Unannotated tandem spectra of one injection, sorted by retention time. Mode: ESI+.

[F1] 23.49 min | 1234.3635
# peak_mz	RelativeIntensity
355.0624	106
356.1078	159
371.2132	117
429.0208	197
430.2570	141
504.1573	101
904.6643	109
1092.5009	144
1176.0315	113
1177.6349	114
1185.8300	999
1186.5367	384
1200.3040	410
1218.0197	117

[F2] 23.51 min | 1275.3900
# peak_mz	RelativeIntensity
630.3255	834
1067.8070	506
1094.0182	366
1113.3378	395
1152.4346	383
1190.1954	789
1190.9338	405
1193.9929	446
1214.9873	477
1215.9679	665
1239.5461	567
1240.2262	743
1257.1479	999
1258.1293	481

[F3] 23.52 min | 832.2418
# peak_mz	RelativeIntensity
147.0659	94
149.0452	302
221.0849	479
225.0436	156
239.0958	127
266.9996	125
281.0519	500
285.0105	201
299.0624	286
341.0186	253
355.0708	999
359.0293	164
400.9858	129
415.0380	248

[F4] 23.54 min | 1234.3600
# peak_mz	RelativeIntensity
355.0513	247
371.1996	161
429.0820	203
503.1143	400
735.5295	195
839.0232	153
1092.0048	452
1149.2844	207
1171.7203	232
1175.6865	400
1183.6459	388
1185.2629	999
1215.8125	284
1225.9485	151

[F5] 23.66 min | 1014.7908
# peak_mz	RelativeIntensity
120.9663	999
282.2802	796
310.3115	165
374.2092	501
375.2115	299
402.2382	307
403.2397	166
491.2549	239
492.2580	231
634.5233	162
662.5612	221
733.5158	173
760.5381	288
761.5325	157

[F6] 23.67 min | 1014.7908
# peak_mz	RelativeIntensity
282.2464	999
310.2821	267
374.1939	92
375.1290	51
402.0825	39
403.1903	39
635.5754	48
731.4062	83
732.4772	235
733.5056	179
759.5570	159
760.5031	466
761.6118	124
996.9422	49

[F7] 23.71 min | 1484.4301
# peak_mz	RelativeIntensity
372.3589	261
598.7250	271
659.6151	412
910.9036	337
1016.9445	320
1091.3284	327
1134.4417	354
1135.2094	320
1222.2711	454
1276.8409	280
1288.6512	631
1399.9246	999
1421.7994	768
1450.0441	285

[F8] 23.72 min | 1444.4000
# peak_mz	RelativeIntensity
325.1791	112
355.0696	298
356.2247	145
429.1789	756
430.1187	182
431.1249	121
503.0032	292
504.1391	203
1096.0454	217
1097.1667	146
1170.6860	166
1392.6261	308
1408.4841	765
1409.4303	999

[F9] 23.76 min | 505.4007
# peak_mz	RelativeIntensity
253.0439	100
281.0821	127
282.1422	120
283.1186	219
403.1904	116
407.2426	249
445.1749	294
446.3544	110
461.0752	141
487.3436	682
488.2641	436
489.4721	101
496.7793	999
497.4339	544

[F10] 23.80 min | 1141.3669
# peak_mz	RelativeIntensity
465.2427	250
487.4290	300
738.4247	235
797.5473	999
798.7079	210
801.6753	211
934.8524	245
1012.3755	345
1025.9606	193
1057.1740	532
1057.8085	601
1082.7511	315
1084.6146	274
1124.6428	583

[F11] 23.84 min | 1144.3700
# peak_mz	RelativeIntensity
555.3074	351
798.8143	212
827.6328	212
843.8544	202
911.2333	275
936.8799	256
994.6374	227
1001.7858	312
1043.9362	281
1062.7155	201
1070.8478	222
1084.3263	396
1086.9213	999
1112.8492	238

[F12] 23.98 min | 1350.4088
# peak_mz	RelativeIntensity
662.5728	404
663.2755	999
803.4553	325
987.8818	502
990.8854	382
1011.6956	295
1166.0210	632
1183.7688	303
1204.8615	794
1232.8776	272
1266.3203	831
1276.9928	453
1288.1224	504
1334.0692	351

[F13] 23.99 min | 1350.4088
# peak_mz	RelativeIntensity
619.4675	593
924.5502	645
1016.2785	598
1023.5398	618
1037.8279	682
1052.2203	598
1094.9690	585
1164.9402	999
1165.5516	590
1199.9216	689
1205.9749	610
1211.6365	598
1226.8912	685
1332.1862	821

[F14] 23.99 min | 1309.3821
# peak_mz	RelativeIntensity
281.2043	215
341.0657	217
342.6701	252
355.2560	327
429.0440	377
429.9752	204
503.2017	350
1147.3585	190
1225.9062	255
1252.0426	289
1260.1038	716
1261.3267	999
1275.5034	224
1291.7926	388

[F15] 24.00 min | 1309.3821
# peak_mz	RelativeIntensity
356.1942	235
428.5005	251
429.2695	361
503.0794	379
877.6017	201
900.6371	270
1113.6807	210
1115.4834	222
1159.1857	214
1221.0231	224
1223.8578	608
1224.6663	422
1259.2690	464
1260.2051	999

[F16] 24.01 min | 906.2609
# peak_mz	RelativeIntensity
149.0453	432
221.0850	720
225.0436	340
239.0959	183
266.9998	155
281.0521	562
285.0107	264
299.0625	309
341.0189	895
355.0709	999
359.0297	552
400.9857	211
415.0379	199
429.0901	323

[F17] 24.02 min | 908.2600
# peak_mz	RelativeIntensity
149.0452	670
221.0849	999
225.0434	486
281.0520	589
285.0107	271
299.0622	342
341.0185	880
342.0192	364
343.0165	378
355.0707	999
356.0715	446
357.0687	496
359.0294	561
361.0275	283

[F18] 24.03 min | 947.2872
# peak_mz	RelativeIntensity
118.0901	96
122.8658	95
159.8387	93
168.8976	94
184.0737	999
259.2830	93
432.3509	97
646.5468	301
662.5461	206
928.6052	148

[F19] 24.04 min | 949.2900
# peak_mz	RelativeIntensity
530.4226	116
837.8480	148
863.7970	707
864.9745	374
888.6339	578
889.7947	272
890.7842	123
891.7141	104
912.7988	105
913.8202	193
930.7852	264
931.8239	999
932.7977	517
940.9419	151

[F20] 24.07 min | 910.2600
# peak_mz	RelativeIntensity
149.0452	830
221.0849	988
223.0814	596
225.0438	459
281.0519	474
341.0187	707
342.0194	552
343.0170	808
355.0711	692
356.0715	624
357.0687	999
358.0685	404
359.0324	502
361.0278	634

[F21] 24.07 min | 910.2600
# peak_mz	RelativeIntensity
341.1100	149
342.0321	89
343.0161	203
355.0677	340
356.0891	298
357.1124	512
358.1437	158
359.1029	153
429.0981	476
430.1241	496
431.1026	999
432.0975	455
433.1105	356
893.3832	144

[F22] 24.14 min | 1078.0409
# peak_mz	RelativeIntensity
92.9925	247
96.0297	296
120.9659	537
132.0834	252
134.1105	312
395.9345	286
399.2178	289
465.4847	488
467.6647	227
476.0202	384
490.9700	335
732.5078	321
733.5073	999
1059.6790	530

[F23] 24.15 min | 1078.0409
# peak_mz	RelativeIntensity
466.5322	105
635.6498	134
636.7701	41
716.8129	38
731.6487	93
732.5651	406
733.5463	999
734.6509	156
794.6141	41
1021.7019	45
1030.2111	38
1030.9241	39
1059.8580	142
1060.8347	83

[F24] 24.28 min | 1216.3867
# peak_mz	RelativeIntensity
479.4785	164
581.2756	173
619.0371	196
803.7894	182
997.8432	264
1055.9019	172
1099.9681	159
1128.2659	224
1157.2151	999
1164.7434	179
1175.0127	221
1178.4963	414
1181.5150	268
1200.1304	463

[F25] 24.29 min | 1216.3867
# peak_mz	RelativeIntensity
489.4357	232
538.3356	169
838.8185	280
890.7225	467
998.3768	227
1012.1830	248
1081.1709	291
1131.1892	731
1154.0236	341
1156.5958	212
1158.0597	999
1181.3359	347
1197.8877	557
1199.0588	749

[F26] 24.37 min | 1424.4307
# peak_mz	RelativeIntensity
556.6151	141
982.7059	155
1156.2129	244
1288.1758	175
1339.9703	264
1340.9596	381
1365.6212	230
1366.8181	288
1368.1580	189
1382.9279	148
1385.2163	271
1392.7249	232
1407.3374	999
1408.2240	564

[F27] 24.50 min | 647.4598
# peak_mz	RelativeIntensity
147.1174	9
189.1645	7
291.1152	7
347.1786	41
385.2303	15
403.2410	13
441.2932	119
442.2967	19
591.3987	30
592.4025	8
647.4608	999

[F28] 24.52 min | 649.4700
# peak_mz	RelativeIntensity
147.1176	14
189.1647	13
347.1789	48
348.1821	53
385.2310	14
386.2345	21
403.2412	12
404.2450	18
441.2939	91
442.2972	200
443.3001	57
592.4025	64
593.4058	29
649.4678	999

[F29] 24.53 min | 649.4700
# peak_mz	RelativeIntensity
348.7069	44
441.4973	500
442.4819	999
480.3978	17
536.4794	25
591.6882	71
592.5413	402

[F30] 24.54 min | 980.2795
# peak_mz	RelativeIntensity
147.0661	252
149.0453	722
221.0849	928
225.0434	508
281.0521	999
282.0530	342
285.0103	254
299.0624	594
341.0186	804
342.0195	357
355.0706	701
356.0715	313
359.0296	493
415.0382	360

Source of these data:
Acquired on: LTQ Velos ETD
Method: LC-MS/MS lipidomics, positive mode
Run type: pooled QC
Dataset: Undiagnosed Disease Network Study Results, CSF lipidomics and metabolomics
